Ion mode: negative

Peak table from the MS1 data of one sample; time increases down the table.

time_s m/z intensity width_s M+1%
659 340.844 2.9e1 13 -
659 549.709 1.2e1 7 -
660 304.771 2.3e1 8 -
660 317.744 1.2e1 7 -
661 262.812 2.5e1 15 -
661 201.887 2.0e1 16 -
661 401.795 1.8e1 17 -
661 176.852 1.7e1 9 -
661 318.739 1.5e1 9 -
661 104.926 1.5e1 36 -
661 206.865 1.4e1 17 -
661 316.850 1.4e1 5 -
662 148.895 2.4e1 18 -
662 260.808 1.8e1 4 -
662 444.693 1.7e1 10 -
662 243.848 1.4e1 8 -
662 187.885 1.2e1 6 -
662 414.741 9.1e0 8 -
662 271.853 7.1e0 7 -
662 142.937 6.1e0 14 -
664 298.789 1.7e1 12 -
664 118.921 1.5e1 7 -
664 222.818 1.4e1 9 -
664 226.817 1.1e1 10 -
664 208.864 1.0e1 10 -
664 189.842 7.1e0 7 -
665 190.883 2.2e1 14 -
665 163.883 1.5e1 14 -
665 217.823 1.1e1 6 -
665 590.605 1.0e1 9 -
666 246.848 2.4e1 10 -
666 361.728 1.4e1 6 -
667 344.844 2.9e1 12 -
667 142.891 2.5e1 5 -
667 146.923 1.7e1 14 -
667 319.752 1.7e1 10 -
667 129.926 9.1e0 13 -
668 529.689 2.1e1 9 -
668 184.889 1.7e1 7 -
668 218.819 1.7e1 6 -
669 137.001 2.3e1 24 -
669 260.813 2.1e1 11 -
669 320.746 1.8e1 6 -
669 318.751 1.7e1 6 -
669 102.960 1.6e1 19 -
669 234.867 1.1e1 5 -
670 302.776 2.9e1 19 -
670 204.880 2.4e1 12 -
670 301.781 1.9e1 14 -
671 344.838 2.5e1 13 -
671 418.781 1.6e1 10 -
671 638.553 7.0e0 9 -
672 198.886 1.6e1 7 -
672 527.702 1.4e1 17 -
673 144.892 2.8e1 13 -
673 143.895 2.6e1 6 -
673 356.721 1.0e1 8 -
674 112.982 1.3e1 15 -
674 163.888 1.3e1 9 -
675 418.781 1.6e1 10 -
676 220.817 1.9e1 10 -
676 184.887 1.3e1 8 -
676 239.857 1.1e1 9 -
676 134.887 7.3e0 9 -
676 199.840 7.1e0 10 -
678 102.932 3.0e1 37 -
678 240.856 2.9e1 12 -
678 101.964 1.9e1 37 -
678 237.863 1.5e1 9 -
678 493.709 1.2e1 8 -
679 146.921 1.9e1 7 -
680 304.773 2.8e1 10 -
680 322.743 2.2e1 12 -
680 174.887 1.7e1 9 -
680 217.816 9.1e0 7 -
681 259.811 1.7e1 9 -
681 261.803 1.3e1 8 -
682 429.785 3.0e1 20 -
682 137.005 2.4e1 24 -
682 102.962 1.9e1 11 -
682 261.808 1.2e1 8 -
682 400.703 5.7e0 7 -
683 148.897 1.9e1 12 -
684 243.846 1.3e1 6 -
684 503.703 1.2e1 16 -
684 628.594 7.1e0 6 -
685 104.926 1.4e1 19 -
685 488.759 1.2e1 8 -
685 101.937 1.1e1 7 -
686 418.776 2.5e1 19 -
686 190.881 1.9e1 21 -
686 316.848 1.1e1 7 -
687 390.787 1.2e1 12 -
687 485.270 1.2e1 6 -
687 126.901 4.2e0 9 -
688 102.930 2.5e1 6 -
688 237.866 9.7e0 6 -
688 714.616 7.1e0 7 -
689 174.861 2.6e1 6 -
689 244.854 2.2e1 15 -
689 208.863 1.0e1 9 -
689 360.704 1.0e1 10 -
690 344.842 2.8e1 8 -
690 270.855 2.7e1 11 -
690 117.923 2.3e1 20 -
690 444.700 1.4e1 13 -
691 305.769 2.3e1 11 -
691 145.890 1.5e1 8 -
691 298.779 1.5e1 8 -
692 144.889 3.0e1 15 -
692 134.890 1.4e1 7 -
692 198.889 1.3e1 19 -
692 250.855 1.3e1 6 -
692 118.920 1.2e1 14 -
692 216.815 1.0e1 10 -
692 180.936 9.0e0 11 -
693 102.959 1.6e1 13 -
693 596.627 1.4e1 9 -
693 237.861 6.1e0 5 -
694 262.810 2.3e1 8 -
694 117.920 1.7e1 13 -
694 360.728 1.3e1 11 -
694 716.560 1.1e1 10 -
696 270.851 2.9e1 23 -
696 302.774 2.3e1 4 -
696 490.763 2.0e1 14 -
696 318.742 1.9e1 14 -
696 220.826 1.4e1 4 -
696 533.707 1.3e1 8 -
696 217.816 1.1e1 9 -
697 429.788 2.6e1 17 -
697 542.707 1.2e1 15 -
698 316.849 1.1e1 8 -
699 264.810 1.3e1 20 -
700 244.849 2.5e1 22 -
700 189.846 1.3e1 20 -
700 136.886 1.1e1 11 -
700 112.979 1.0e1 23 -
701 505.243 2.9e1 13 -
701 259.813 1.9e1 7 -
701 145.894 1.9e1 20 -
701 430.781 1.7e1 8 -
701 337.197 1.1e1 11 -
701 124.962 7.1e0 12 -
702 148.897 1.9e1 11 -
702 261.808 1.4e1 12 -
702 562.697 1.4e1 9 -
702 243.849 1.4e1 4 -
702 643.587 9.1e0 12 -
703 140.894 2.2e1 49 -
704 401.791 2.0e1 9 -
704 214.823 1.0e1 6 -
704 846.495 6.1e0 10 -
705 206.872 1.4e1 12 -
705 101.927 1.0e1 10 -
706 137.002 1.7e1 10 -
706 184.887 1.7e1 17 -
706 337.189 1.4e1 7 -
706 218.847 8.1e0 9 -
707 102.930 3.0e1 22 -
707 320.748 2.2e1 11 -
707 262.813 2.0e1 12 -
707 204.882 1.6e1 20 -
707 222.818 1.6e1 8 -
707 430.787 1.4e1 8 -
707 485.275 1.4e1 11 -
708 146.924 1.7e1 9 -
708 134.888 1.3e1 18 -
710 258.814 1.8e1 11 -
710 846.495 6.1e0 10 -
711 401.799 1.5e1 10 -
712 246.843 1.8e1 16 -
712 216.850 1.5e1 11 -
712 490.769 1.3e1 16 -
713 306.769 2.4e1 18 -
713 180.932 1.6e1 26 -
713 238.858 1.5e1 13 -
713 188.876 9.9e0 9 -
713 603.602 8.1e0 13 -
713 167.859 8.1e0 5 -
714 144.885 2.3e1 8 -
714 248.927 6.1e0 8 -
715 604.626 5.1e0 6 -
716 427.791 7.1e0 7 -
716 128.925 5.1e0 5 -
717 187.881 1.6e1 9 -
717 297.138 1.2e1 9 -
717 252.851 1.0e1 7 -
717 496.725 8.1e0 10 -
718 302.777 2.3e1 15 -
718 142.889 2.2e1 18 -
718 174.891 1.8e1 10 -
718 260.810 1.7e1 7 -
719 429.791 2.9e1 10 -
719 310.776 1.8e1 10 -
719 244.849 1.6e1 4 -
719 259.811 1.4e1 14 -
719 182.928 9.5e0 19 -
719 305.854 9.1e0 10 -
719 572.669 6.1e0 8 -
721 137.003 2.5e1 20 -
721 322.736 1.4e1 6 -
721 204.876 1.2e1 6 -
722 344.842 2.7e1 7 -
722 296.785 1.9e1 7 -
723 187.877 1.6e1 4 -
725 142.885 1.6e1 12 -
725 104.925 1.6e1 12 -
725 316.847 1.5e1 13 -
726 240.856 2.6e1 26 -
726 429.782 2.4e1 7 -
726 300.783 1.8e1 10 -
726 198.889 1.7e1 19 -
726 190.884 1.7e1 7 -
726 166.887 1.4e1 7 -
726 248.861 1.3e1 8 -
726 303.776 1.3e1 17 -
726 237.858 1.2e1 11 -
726 311.154 7.1e0 9 -
727 564.678 2.2e1 7 -
729 342.838 2.4e1 10 -
729 218.822 1.7e1 10 -
729 184.884 1.3e1 18 -
729 588.610 6.6e0 12 -
730 178.845 1.2e1 7 -
731 340.852 2.8e1 8 -
731 242.852 2.1e1 8 -
731 145.893 1.8e1 28 -
731 307.771 1.0e1 8 -
731 217.821 5.4e0 9 -
733 270.854 2.2e1 24 -
733 146.922 1.9e1 23 -
733 236.862 1.3e1 8 -
733 134.886 1.2e1 19 -
734 429.788 2.3e1 11 -
734 244.844 1.9e1 9 -
734 127.925 8.1e0 19 -
735 174.890 2.2e1 16 -
735 148.896 1.3e1 9 -
736 143.893 2.1e1 47 -
736 260.809 1.8e1 9 -
736 163.887 1.4e1 9 -
736 316.856 1.1e1 8 -
736 208.861 9.1e0 6 -
736 173.883 6.1e0 9 -
737 256.815 2.1e1 4 -
737 118.920 1.6e1 8 -
739 169.881 6.1e0 8 -
739 490.666 5.1e0 7 -
740 190.878 2.6e1 4 -
740 248.851 1.2e1 12 -
741 246.848 1.9e1 13 -
741 180.934 1.2e1 8 -
741 158.936 1.0e1 15 -
742 192.878 1.2e1 8 -
742 642.627 1.1e1 6 -
742 644.659 1.1e1 8 -
742 178.879 1.0e1 12 -
743 488.778 1.8e1 11 -
743 531.711 1.4e1 7 -
743 188.880 1.3e1 11 -
743 745.480 9.7e0 10 -
743 850.469 5.1e0 6 -
744 305.766 9.2e0 16 -
744 588.578 8.4e0 6 -
744 222.848 7.5e0 21 -
745 180.859 1.1e1 13 -
745 178.843 8.4e0 8 -
745 365.696 6.7e0 12 -
746 216.819 1.1e1 9 -
746 246.928 5.1e0 7 -
747 136.886 1.3e1 17 -
747 204.876 1.2e1 9 -
747 314.746 1.0e1 13 -
747 348.814 7.1e0 10 -
747 852.444 4.1e0 10 -
748 480.708 1.0e1 10 -
748 312.761 9.1e0 8 -
748 558.649 6.1e0 7 -
749 258.814 1.5e1 11 -
749 298.785 1.2e1 8 -
749 316.856 1.1e1 7 -
749 321.849 6.1e0 10 -
750 344.845 2.9e1 10 -
750 118.922 1.8e1 20 -
750 212.843 7.1e0 10 -
751 445.220 1.9e1 5 -
751 206.863 1.7e1 10 -
752 201.883 2.0e1 23 -
753 429.786 2.3e1 10 -
753 188.878 1.1e1 13 -
753 101.930 9.2e0 7 -
753 385.808 6.1e0 13 -
754 490.765 1.2e1 13 -
754 259.817 1.2e1 10 -
755 146.919 1.3e1 12 -
756 220.821 1.5e1 8 -
757 342.841 2.5e1 21 -
757 190.881 1.7e1 13 -
757 198.887 1.4e1 10 -
757 192.923 1.2e1 11 -
758 344.836 2.0e1 11 -
758 184.886 1.2e1 16 -
758 138.884 4.1e0 6 -
759 140.893 1.6e1 24 -
759 238.862 1.4e1 12 -
759 261.805 1.2e1 9 -
759 127.924 9.1e0 8 -
759 192.884 8.6e0 8 -
759 124.961 7.1e0 18 -
760 346.823 1.4e1 5 -
761 123.964 1.0e1 5 -
761 183.008 9.0e0 8 -
762 237.867 1.3e1 11 -
762 402.789 1.2e1 10 -
762 265.134 8.1e0 8 -
762 638.652 8.1e0 6 -
762 642.624 7.1e0 5 -
763 320.749 1.3e1 15 -
763 176.886 1.1e1 9 -
764 176.853 1.8e1 8 -
764 129.928 1.1e1 8 -
764 343.851 6.1e0 10 -
765 146.894 2.6e1 6 -
766 201.886 2.9e1 24 -
766 429.790 2.5e1 6 -
766 316.743 1.3e1 7 -
767 117.923 2.5e1 90 -
767 204.875 1.5e1 4 -
767 208.864 1.4e1 15 -
768 270.857 2.1e1 16 -
768 160.932 1.3e1 10 -
768 142.889 1.3e1 7 -
768 158.930 1.0e1 6 -
769 101.962 2.2e1 32 -
769 102.959 1.8e1 30 -
769 190.885 1.3e1 9 -
769 475.791 7.1e0 6 -
770 145.893 1.7e1 17 -
770 529.695 1.2e1 7 -
771 144.887 2.7e1 20 -
771 114.930 1.2e1 13 -
771 566.678 1.0e1 9 -
772 178.847 1.4e1 14 -
772 299.245 1.0e1 11 -
772 271.855 7.1e0 6 -
773 201.880 2.5e1 12 -
773 204.881 2.0e1 7 -
773 401.798 1.4e1 5 -
774 262.806 2.5e1 6 -
774 146.893 2.2e1 10 -
774 176.850 1.9e1 10 -
774 243.843 1.2e1 7 -
775 142.883 1.4e1 6 -
775 134.887 1.3e1 7 -
775 187.884 1.1e1 11 -
775 189.841 7.1e0 21 -
775 816.487 6.1e0 8 -
776 252.850 1.1e1 8 -
776 175.857 7.1e0 8 -
777 143.891 2.1e1 35 -
777 187.879 1.1e1 9 -
779 102.962 1.5e1 15 -
779 318.749 1.3e1 17 -
779 296.859 1.2e1 11 -
779 158.936 8.1e0 11 -
780 114.927 1.2e1 8 -
781 102.931 2.4e1 10 -
781 137.004 2.2e1 12 -
782 101.929 1.2e1 10 -
782 220.849 7.7e0 11 -
784 297.812 7.1e0 12 -
785 163.883 1.4e1 13 -
785 254.843 8.7e0 5 -
786 190.880 1.5e1 16 -
786 316.853 9.8e0 6 -
787 192.923 1.0e1 23 -
787 113.921 7.1e0 15 -
788 144.887 2.7e1 4 -
788 198.889 1.9e1 11 -
788 134.890 1.5e1 6 -
788 254.839 1.5e1 9 -
788 113.925 8.1e0 10 -
789 102.957 1.8e1 9 -
789 243.854 1.2e1 7 -
789 127.926 8.1e0 19 -
790 481.235 2.4e1 6 -
790 429.784 2.1e1 17 -
790 270.858 2.0e1 27 -
790 166.884 6.1e0 11 -
791 262.804 1.3e1 13 -
791 114.926 6.3e0 6 -
791 682.630 5.1e0 9 -
791 341.788 4.1e0 10 -
792 140.892 1.4e1 19 -
792 145.893 1.1e1 5 -
792 222.819 8.0e0 8 -
792 332.805 6.1e0 5 -
792 474.695 5.1e0 11 -
793 340.849 3.0e1 7 -
